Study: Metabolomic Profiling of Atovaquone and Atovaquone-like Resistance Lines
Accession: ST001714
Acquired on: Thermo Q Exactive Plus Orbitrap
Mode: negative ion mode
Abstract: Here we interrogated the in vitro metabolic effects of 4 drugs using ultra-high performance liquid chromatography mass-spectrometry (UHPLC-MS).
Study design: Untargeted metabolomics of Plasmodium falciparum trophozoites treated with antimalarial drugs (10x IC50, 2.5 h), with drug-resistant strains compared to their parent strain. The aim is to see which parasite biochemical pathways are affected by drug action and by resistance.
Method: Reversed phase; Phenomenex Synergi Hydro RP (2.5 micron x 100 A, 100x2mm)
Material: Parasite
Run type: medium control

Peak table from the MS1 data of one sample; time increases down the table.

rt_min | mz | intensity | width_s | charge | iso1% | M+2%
2.62 | 130.109 | 3.2e5 | 3 | - | - | -
2.62 | 168.027 | 2.2e5 | 3 | - | - | -
2.62 | 230.012 | 2.0e5 | 5 | - | - | -
2.62 | 144.066 | 1.6e5 | 5 | - | - | -
2.63 | 129.876 | 6.5e5 | 6 | 3 | 12 | -
2.63 | 130.107 | 4.2e5 | 5 | - | - | -
2.63 | 130.118 | 3.1e5 | 3 | - | - | -
2.64 | 115.921 | 6.2e5 | 11 | - | - | -
2.64 | 359.045 | 5.0e5 | 5 | 1 | 11 | -
2.64 | 130.061 | 4.9e5 | 3 | - | - | -
2.64 | 130.057 | 4.0e5 | 3 | - | - | -
2.64 | 130.130 | 3.9e5 | 3 | - | - | -
2.64 | 130.046 | 2.9e5 | 5 | - | - | -
2.64 | 528.079 | 2.7e5 | 3 | - | - | -
2.64 | 506.097 | 2.5e5 | 3 | - | - | -
2.64 | 484.115 | 2.3e5 | 2 | - | - | -
2.64 | 272.125 | 2.2e5 | 5 | - | - | -
2.64 | 145.795 | 1.8e5 | 3 | - | - | -
2.64 | 204.004 | 1.7e5 | 5 | - | - | -
2.64 | 118.933 | 1.4e5 | 14 | - | - | -
2.64 | 113.036 | 1.3e5 | 7 | - | - | -
2.64 | 133.095 | 1.2e5 | 7 | - | - | -
2.64 | 266.004 | 1.1e5 | 3 | - | - | -
2.64 | 141.030 | 1.0e5 | 7 | - | - | -
2.64 | 349.117 | 1.0e5 | 2 | - | - | -
2.65 | 130.110 | 1.8e5 | 3 | - | - | -
2.65 | 518.136 | 1.6e5 | 3 | - | - | -
2.65 | 331.055 | 9.9e4 | 3 | - | - | -
2.65 | 130.227 | 9.4e4 | 4 | - | - | -
2.66 | 130.114 | 4.9e5 | 3 | 1 | 12 | -
2.66 | 130.118 | 2.0e5 | 3 | - | - | -
2.66 | 540.118 | 9.6e4 | 5 | - | - | -
2.67 | 552.157 | 2.5e5 | 12 | 1 | 26 | -
2.67 | 536.199 | 1.6e5 | 5 | - | - | -
2.68 | 130.061 | 4.5e5 | 7 | - | - | -
2.68 | 119.050 | 3.3e5 | 3 | - | - | -
2.68 | 574.139 | 2.4e5 | 12 | - | - | -
2.68 | 146.014 | 2.0e5 | 7 | - | - | -
2.68 | 130.045 | 1.6e5 | 7 | - | - | -
2.68 | 562.100 | 1.1e5 | 5 | - | - | -
2.68 | 180.031 | 9.5e4 | 9 | - | - | -
2.68 | 294.102 | 8.8e4 | 6 | - | - | -
2.69 | 236.002 | 3.6e5 | 8 | - | - | -
2.69 | 146.064 | 3.2e5 | 3 | - | - | -
2.69 | 180.023 | 1.7e5 | 7 | - | - | -
2.70 | 179.723 | 1.2e5 | 4 | - | - | -
2.70 | 238.025 | 9.8e4 | 13 | - | - | -
2.71 | 327.120 | 3.6e5 | 7 | - | - | -
2.71 | 130.076 | 2.7e5 | 2 | - | - | -
2.71 | 146.032 | 1.6e5 | 2 | - | - | -
2.71 | 723.288 | 1.1e5 | 4 | - | - | -
2.71 | 196.061 | 8.4e4 | 9 | - | - | -
2.72 | 542.214 | 6.5e5 | 6 | 1 | 29 | 5
2.72 | 181.064 | 5.2e5 | 9 | 1 | 13 | -
2.72 | 119.050 | 3.4e5 | 5 | - | - | -
2.72 | 146.015 | 1.1e5 | 5 | - | - | -
2.72 | 146.078 | 9.1e4 | 3 | - | - | -
2.73 | 279.992 | 6.3e5 | 8 | 1 | 13 | -
2.73 | 399.096 | 3.5e5 | 7 | 1 | 21 | -
2.73 | 146.068 | 1.2e5 | 3 | - | - | -
2.73 | 580.161 | 1.2e5 | 7 | 1 | 47 | -
2.73 | 278.043 | 2.2e5 | 9 | - | - | -
2.74 | 180.042 | 4.6e5 | 5 | 1 | 9 | -
2.74 | 180.092 | 3.3e5 | 3 | - | - | -
2.74 | 146.028 | 2.7e5 | 6 | - | - | -
2.74 | 146.065 | 2.0e5 | 5 | - | - | -
2.74 | 180.034 | 1.5e5 | 2 | - | - | -
2.74 | 216.043 | 1.5e5 | 7 | - | - | -
2.74 | 789.233 | 1.4e5 | 9 | - | - | -
2.74 | 354.178 | 1.2e5 | 12 | - | - | -
2.74 | 180.017 | 8.4e4 | 6 | - | - | -
2.75 | 130.102 | 2.0e5 | 6 | - | - | -
2.75 | 272.114 | 1.7e5 | 8 | - | - | -
2.76 | 114.019 | 2.2e5 | 2 | - | - | -
2.77 | 276.054 | 6.7e5 | 11 | 1 | 9 | -
2.77 | 100.933 | 3.9e5 | 25 | - | - | -
2.78 | 130.103 | 1.3e5 | 3 | - | - | -
2.79 | 119.050 | 1.3e5 | 3 | - | - | -
2.79 | 220.072 | 1.1e5 | 4 | - | - | -
2.81 | 115.921 | 5.7e5 | 28 | - | - | -
2.81 | 145.062 | 4.3e5 | 17 | - | - | -
2.81 | 319.984 | 2.3e5 | 8 | - | - | -
2.81 | 135.045 | 1.5e5 | 28 | - | - | -
2.81 | 202.048 | 9.7e4 | 6 | - | - | -
2.81 | 227.005 | 8.7e4 | 28 | - | - | -
2.81 | 538.141 | 8.4e4 | 6 | - | - | -
2.82 | 116.072 | 2.7e5 | 24 | - | - | -
2.82 | 405.104 | 1.3e5 | 6 | 1 | 19 | -
2.82 | 204.004 | 1.1e5 | 11 | - | - | -
2.83 | 344.073 | 1.6e5 | 7 | - | - | -
2.84 | 357.068 | 3.2e5 | 8 | 1 | 12 | -
2.85 | 191.073 | 1.4e5 | 8 | - | - | -
2.85 | 504.121 | 1.1e5 | 8 | 1 | 23 | -
2.85 | 146.032 | 9.0e4 | 6 | - | - | -
2.86 | 321.104 | 1.4e5 | 11 | - | - | -
2.88 | 294.093 | 1.7e5 | 9 | - | - | -
2.89 | 223.020 | 5.9e5 | 21 | - | - | -
2.89 | 285.107 | 4.0e5 | 11 | 1 | 12 | -
2.89 | 103.040 | 2.0e5 | 64 | - | - | -
2.89 | 169.048 | 1.4e5 | 22 | - | - | -
